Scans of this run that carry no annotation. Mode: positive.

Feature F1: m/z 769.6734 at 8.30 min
mz  relative abundance
769.6747  999
179.0008  274
194.9962  241
164.9856  197
197.0099  169
213.0089  142
198.9909  136
210.9901  127
229.0008  125
214.9863  95
195.9951  69
267.0887  57
488.2866  57
265.0740  56
180.9820  53
449.2883  51
249.0821  51
281.1010  51
263.0920  44
148.0030  41
417.2635  40
179.9986  33
451.2734  31
435.2795  29
517.3903  29
255.1601  25
464.2953  24
181.9815  23

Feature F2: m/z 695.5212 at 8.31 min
mz  relative abundance
695.5190  999
693.5081  160
465.3695  119
693.5717  119
524.4993  75
693.4519  72
692.6124  62
319.2204  43
323.2581  37
294.3199  33
397.3857  31
135.1184  30

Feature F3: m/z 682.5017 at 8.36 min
mz  relative abundance
682.5036  999
454.2938  858
455.3014  332
508.5072  224
664.6287  98
456.3098  94
680.5851  93
679.5510  89
680.4857  79
679.5103  74
509.5014  66
285.0153  64
266.2867  61
179.0718  60

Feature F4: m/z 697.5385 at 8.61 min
mz  relative abundance
697.5366  999
323.2561  79
414.2972  44
339.2720  33
397.2679  26
695.5229  25
694.5873  17
324.2525  14
415.3011  13
321.2469  12
695.5825  11
678.6711  9
525.5018  9
243.1667  8
409.2650  8
524.5012  8
266.1794  7
340.2715  7
299.0641  7
211.0261  7
679.6815  7
135.1171  7
159.1195  7
201.1674  7
398.2866  6

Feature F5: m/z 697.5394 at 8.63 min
mz  relative abundance
697.5372  999
695.5245  456
524.5059  126
678.6756  125
323.2534  121
321.2424  114
414.2978  96
694.5959  90
694.4778  63
190.9000  51
322.2442  47
397.2796  47
466.3757  41
553.5362  39
355.0790  38

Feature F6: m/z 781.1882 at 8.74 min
mz  relative abundance
781.1899  999
357.0671  108
355.0718  93
356.0702  77
148.0032  76
373.0896  72
486.2686  68
502.2576  65
281.0532  54
361.0242  52
431.0858  47
359.0297  47
149.0448  45
371.1017  43
299.0612  43
343.0183  42
358.0695  39
301.0616  37
284.8129  36
342.0233  36
224.0656  33
225.0575  31
287.0057  30
283.0514  29
504.2696  27
341.0203  24
612.4086  22
409.2784  22

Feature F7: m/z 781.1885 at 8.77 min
mz  relative abundance
781.1875  999
357.0700  103
355.0712  96
356.0714  79
223.0645  57
358.0685  55
299.0639  51
300.0626  41
285.0076  35
373.0959  33
431.0867  33
360.0315  32
283.0504  32
371.1012  31
281.0527  31
361.0316  30
224.0645  29
359.0312  28
341.0155  28
372.1017  24
225.0435  24
282.0522  23
342.0175  21
502.2565  21
343.0140  21
429.0881  20
286.0064  20
301.0647  19

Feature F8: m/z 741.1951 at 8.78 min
mz  relative abundance
299.0622  999
281.0523  446
359.0279  350
341.0159  311
225.0423  308
355.0658  304
149.0445  284
415.0352  255
147.0663  250
239.0953  237
282.0515  235
300.0639  216
429.0872  188
221.0847  183
344.9760  166
416.0363  160
167.0538  156
301.0592  143
342.0166  104
417.0299  100
207.0334  94
326.9677  93
73.0471  92
361.0255  89
283.0518  88
464.2788  84
285.0090  80
504.1103  79

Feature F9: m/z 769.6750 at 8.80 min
mz  relative abundance
769.6738  999
179.0002  341
194.9957  305
197.0129  174
180.9814  135
213.0072  135
229.0024  128
164.9858  112
435.2825  101
210.9894  88
196.9887  69
488.2812  66
198.9927  65
281.1055  60
214.9851  60
267.0886  59
265.0716  54
195.9953  46
249.0769  45
214.0068  41
263.0958  40
232.9936  38
180.0005  37
436.2794  36
247.0119  35
417.2696  34
211.9911  32
451.2852  31

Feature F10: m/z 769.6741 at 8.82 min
mz  relative abundance
769.6732  999
179.0011  464
194.9960  284
164.9860  192
213.0052  191
229.0005  182
197.0131  135
210.9915  134
180.0033  96
435.2768  91
195.9960  90
180.9806  84
281.1075  64
196.9768  61
249.0771  59
198.9928  58
263.0947  53
214.9859  52
247.0141  48
436.2797  46
267.0908  46
181.0025  41
230.0018  38
165.9825  37
417.2776  35
148.0037  35
449.2975  35
198.0124  34

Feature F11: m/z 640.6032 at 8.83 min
mz  relative abundance
640.6036  999
254.2469  242
283.2621  88
311.2918  48
355.3640  47
638.6058  45
284.2629  42
623.5958  36
190.9076  36
255.2529  33
637.3842  33

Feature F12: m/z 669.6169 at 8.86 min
mz  relative abundance
666.6199  999
667.6217  472
311.2980  156
371.3669  128
280.2590  101
95.0865  87
245.2270  77
281.2464  77
648.6619  72
312.2930  72
282.2827  68
163.1487  66
149.1320  64
123.0421  58
649.6033  56
179.1790  52
135.1216  52
648.6141  52
203.1810  51
283.2639  51
177.1635  49
191.1778  49
219.2130  48
285.0084  48
151.1462  46
117.0924  43
111.1177  42
